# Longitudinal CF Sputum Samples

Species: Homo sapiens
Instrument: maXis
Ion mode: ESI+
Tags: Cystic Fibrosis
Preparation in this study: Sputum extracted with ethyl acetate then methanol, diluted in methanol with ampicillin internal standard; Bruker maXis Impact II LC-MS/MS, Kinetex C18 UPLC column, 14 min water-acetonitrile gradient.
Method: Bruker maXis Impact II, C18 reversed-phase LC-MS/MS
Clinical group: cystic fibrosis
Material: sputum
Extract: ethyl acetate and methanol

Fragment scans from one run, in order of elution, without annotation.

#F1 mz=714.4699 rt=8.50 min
126.0549 6
146.9793 15
184.0715 11
250.0882 7
259.1663 8
272.0638 16
280.0278 6
339.2857 16
350.2104 10
353.2648 100
354.2693 14
358.2426 8
383.1700 8
384.1920 97
385.1892 20
415.1736 7
506.3671 7
528.4795 17
539.2430 7
577.5128 8
652.4684 22
654.4786 7

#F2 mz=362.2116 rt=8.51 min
104.0508 7
105.0305 6
116.9859 7
119.0836 6
123.0764 7
130.9825 7
144.0421 7
153.0674 6
159.0032 7
165.0038 6
177.0701 10
203.0726 14
204.0829 45
205.0837 14
206.0977 13
217.0368 10
222.0948 11
228.9922 6
232.0742 100
233.0787 19
250.0839 17
275.1269 7

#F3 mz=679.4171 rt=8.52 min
125.0012 2
184.0723 85
185.0747 5
267.1214 1
268.1309 1
323.1857 1
324.1853 2
325.1943 1
528.2981 1
529.3071 1
677.4070 3
679.4174 100

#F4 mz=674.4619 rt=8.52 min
149.0607 4
163.1096 3
184.0723 75
219.1725 9
259.1681 5
267.1219 83
268.1251 14
323.1844 100
323.2336 4
324.1880 17
325.1917 4
379.2467 7
415.1740 35
416.1798 5
433.1854 25
434.1869 8
471.2354 25
472.2383 6
489.2521 14
527.2977 36
528.3041 8
545.3112 8

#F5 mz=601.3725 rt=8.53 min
147.1150 5
149.0587 11
163.1138 24
186.0193 6
219.1732 7
239.0917 4
267.1208 100
268.1269 15
285.1274 5
323.1837 82
324.1919 7
325.1820 7
335.2101 4
385.1241 5
386.0774 4
415.1677 8
416.1709 11
417.1907 4
471.2372 21
472.2489 5
527.2962 13
544.3000 5

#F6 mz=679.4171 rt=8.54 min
125.0003 2
184.0723 92
185.0759 4
267.1228 1
268.1226 1
323.1814 2
324.1899 1
325.1890 1
677.3997 2
679.4171 100

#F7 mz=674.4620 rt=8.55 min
125.0008 2
161.0800 4
163.1118 4
184.0719 100
219.1729 10
267.1230 63
268.1283 7
323.1845 63
324.1880 23
379.2478 7
415.1764 23
416.1760 6
433.1855 32
434.1902 7
471.2362 18
472.2390 7
489.2489 8
490.2455 3
527.3008 22
528.3078 7
545.3104 8
583.3458 3

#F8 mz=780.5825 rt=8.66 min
137.1326 5
184.0722 100
185.0769 7
263.0929 4
271.2677 3
337.2743 9
339.2805 6
357.2937 4
361.2794 11
362.2783 6
363.2871 12
387.2914 24
388.2918 6
389.3046 43
390.3109 12
392.2877 10
420.3260 3
606.5481 4
639.5720 13
640.5669 4
641.5791 6
724.5132 4

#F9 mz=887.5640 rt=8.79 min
118.0882 6
130.0619 5
184.0715 37
232.1884 5
239.1956 5
269.2213 10
283.0192 8
339.2870 6
340.2489 5
341.3005 22
342.3059 8
530.5218 5
625.5101 9
627.5358 100
628.5369 34
629.5432 12
630.5681 9
660.3051 6
705.5169 11
820.5205 6
885.5555 5
885.7396 7

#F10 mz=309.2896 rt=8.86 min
85.0317 7
98.0522 6
107.0834 13
133.0992 6
143.0823 5
218.8654 10
254.2134 6
309.2874 100

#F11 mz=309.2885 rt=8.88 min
85.0354 6
97.0452 5
98.0451 6
136.0873 7
153.1001 11
196.0819 6
209.1670 6
216.0886 5
225.2007 10
236.8853 6
253.2560 5
264.2657 7
309.2893 100

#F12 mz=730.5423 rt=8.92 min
86.0950 3
95.0822 2
146.9800 3
184.0719 100
185.0764 8
263.2361 1
265.2479 2
307.3063 2
308.3007 2
337.2726 16
338.2810 4
339.2892 13
340.2937 5
392.2935 6
543.4302 2
587.5405 2
589.5580 2
590.5590 2
591.5689 2
668.4373 2
727.5035 2
730.5353 5

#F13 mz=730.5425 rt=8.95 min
146.9810 3
184.0722 100
185.0771 6
186.0776 2
265.2536 2
307.2986 3
308.3025 2
337.2725 19
338.2776 4
339.2879 16
340.2957 3
390.2823 2
392.2879 5
544.4476 3
587.5431 2
588.5394 2
589.5539 5
591.5666 2
668.4321 3
727.5132 2
728.5541 2
730.5363 4

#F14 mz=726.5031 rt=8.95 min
146.9820 26
184.0725 100
211.2024 5
306.2810 4
307.2945 4
337.2733 31
338.2802 6
339.2889 20
365.3078 4
390.2817 4
392.2972 6
521.4563 14
522.4653 3
543.4364 25
544.4366 10
587.5438 7
588.5546 4
589.5511 5
667.4341 20
668.4249 7
669.4290 4
726.5042 18

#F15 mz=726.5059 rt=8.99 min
97.0702 3
124.9986 6
135.1149 4
146.9810 13
149.1339 3
153.1277 5
184.0721 100
263.2343 4
307.3076 4
337.2719 56
338.2761 10
339.2877 39
365.3130 3
390.2748 4
392.2853 12
466.3225 6
521.4483 8
543.4376 9
545.4384 3
587.5439 9
667.4340 9
726.5024 12

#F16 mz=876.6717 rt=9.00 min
133.0874 9
168.0681 7
184.0727 100
184.1028 6
254.9386 7
283.9481 6
386.1499 5
389.2929 6
639.4966 6
671.6445 6
691.5986 7
751.5322 7
802.4880 5
815.5859 8
817.6189 13
818.6317 5
819.6315 9
820.6143 5
834.1196 5
842.5291 6
872.6448 6
874.6746 13

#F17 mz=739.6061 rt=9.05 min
86.0947 6
146.9796 12
184.0734 21
185.0748 4
186.0775 2
337.2771 2
381.2967 100
382.2997 16
383.2977 4
537.5200 19
538.5311 2
554.4894 5
555.4364 3
559.4971 7
597.4919 3
603.5413 3
678.4834 4
681.4291 2
681.4711 2
683.4946 34
684.4955 6
736.4514 2

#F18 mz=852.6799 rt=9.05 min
146.9807 5
184.0727 100
185.0723 4
577.5163 2
592.4703 1
645.6207 1
646.6201 2
647.6597 1
669.4868 1
789.5840 2
790.5793 3
791.5964 6
792.5988 4
793.6079 4
794.6067 3
795.6231 2
808.0066 5
808.9832 1
848.6502 2
849.6517 3
850.6579 11
852.6798 10

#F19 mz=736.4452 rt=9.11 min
86.0950 2
104.1020 1
184.0721 78
185.0748 12
186.0758 4
293.1309 1
323.1422 2
339.2924 2
380.2325 2
381.2258 2
433.3448 2
438.3243 1
457.2615 2
551.4927 2
552.5185 2
592.5594 2
597.4799 5
678.4753 2
719.4181 1
732.5634 2
734.5672 7
736.4460 100

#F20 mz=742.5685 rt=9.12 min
86.0947 2
95.0829 2
98.9830 1
146.9818 3
184.0730 100
185.0732 4
265.2557 2
267.2738 1
310.3109 1
337.2775 2
381.3042 1
537.5228 2
559.4958 2
598.4952 1
603.5347 10
604.5493 2
605.5499 29
606.5543 4
683.5000 3
684.5116 1
739.4566 1
742.5736 2

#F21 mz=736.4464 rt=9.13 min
125.0166 1
141.1249 1
143.0810 1
184.0730 100
184.1384 1
185.0746 10
186.0780 3
219.1729 2
245.1605 1
308.2999 1
325.1500 2
381.2976 55
382.3010 9
457.2568 1
472.2058 2
584.3685 1
591.5726 1
592.5760 2
733.4243 4
734.4310 3
734.5526 1
736.4476 83

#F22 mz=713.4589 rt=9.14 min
133.0846 9
146.9833 8
153.0576 9
163.1036 11
163.1424 10
184.0723 100
219.1749 12
259.1678 47
267.1231 9
293.1779 8
319.2261 9
323.1473 40
336.2152 9
339.2912 37
353.2935 12
355.1756 10
378.2782 11
379.2153 12
472.1921 9
527.2949 9
573.4926 16
711.5550 11

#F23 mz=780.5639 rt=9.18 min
117.0707 4
124.9974 2
135.1128 3
146.9780 4
171.1185 2
177.1244 2
184.0726 100
185.0735 7
195.9673 2
337.2713 5
361.2723 8
362.2773 5
363.2907 4
387.2905 14
388.2914 6
389.3044 23
390.3119 5
392.2894 7
393.2977 4
421.2878 3
506.3540 2
639.5684 3

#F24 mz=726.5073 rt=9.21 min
95.0850 2
123.1162 2
146.9790 3
184.0723 100
185.0779 2
186.0772 2
307.3014 4
337.2725 16
338.2725 5
339.2870 12
361.2666 2
390.2726 2
392.2873 3
521.4495 2
542.4894 5
543.4409 5
543.4937 3
587.5337 2
666.4803 7
667.4349 2
667.4860 3
726.5096 3

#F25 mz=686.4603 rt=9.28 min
124.9959 7
184.0739 100
184.1296 6
185.0740 15
193.2002 7
205.1254 6
209.0827 7
219.1228 6
219.1709 16
255.1196 8
279.1217 95
280.1180 13
300.3122 8
335.1922 6
372.2155 6
427.2002 9
428.4109 6
445.1856 72
446.1874 27
465.3534 6
501.2516 10
501.2917 7

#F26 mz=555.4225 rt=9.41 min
175.0152 2
177.0073 3
177.1265 4
197.0723 3
250.2513 5
255.0719 3
264.2723 9
265.2671 3
268.2632 3
282.2796 3
300.1203 3
321.2160 3
369.1528 3
386.2993 4
397.2257 5
552.3635 3
552.6268 7
553.3823 6
555.4206 100

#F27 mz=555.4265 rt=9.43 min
125.0418 6
149.1424 9
161.9395 10
170.9344 7
173.0684 5
191.1774 8
215.0811 5
258.2495 7
264.2692 15
266.2715 6
268.0792 6
282.2816 6
352.3571 10
380.2596 7
423.1965 7
488.2574 7
552.6504 15
553.3748 5
555.4210 100

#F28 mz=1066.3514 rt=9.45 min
184.0708 26
185.0807 8
265.1623 6
367.1407 4
654.9071 5
703.5709 100
704.5759 33
705.6113 8
725.5620 45
726.5527 6
726.6291 6
767.5415 5
773.6344 4
834.9344 4
1029.6240 4
1064.3652 4

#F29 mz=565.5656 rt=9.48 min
95.0834 6
103.0512 7
104.1074 47
184.0716 48
199.0474 6
274.1267 6
279.2091 6
281.2993 17
282.2787 95
283.2766 11
284.2955 7
299.3011 8
309.3298 14
310.3133 100
327.2077 8
327.3389 14
327.3774 5
503.3976 5
548.6009 8
563.3958 5

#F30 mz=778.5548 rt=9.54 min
146.9807 3
164.0052 2
184.0723 100
185.0760 11
186.0770 3
225.1608 2
294.3162 2
337.2661 2
361.2731 7
387.2892 5
389.3058 10
392.2851 4
595.4688 6
606.5447 2
637.5430 2
719.4631 3
720.4569 2
721.4647 3
721.5139 3
774.6233 3
775.6321 2
776.6521 3
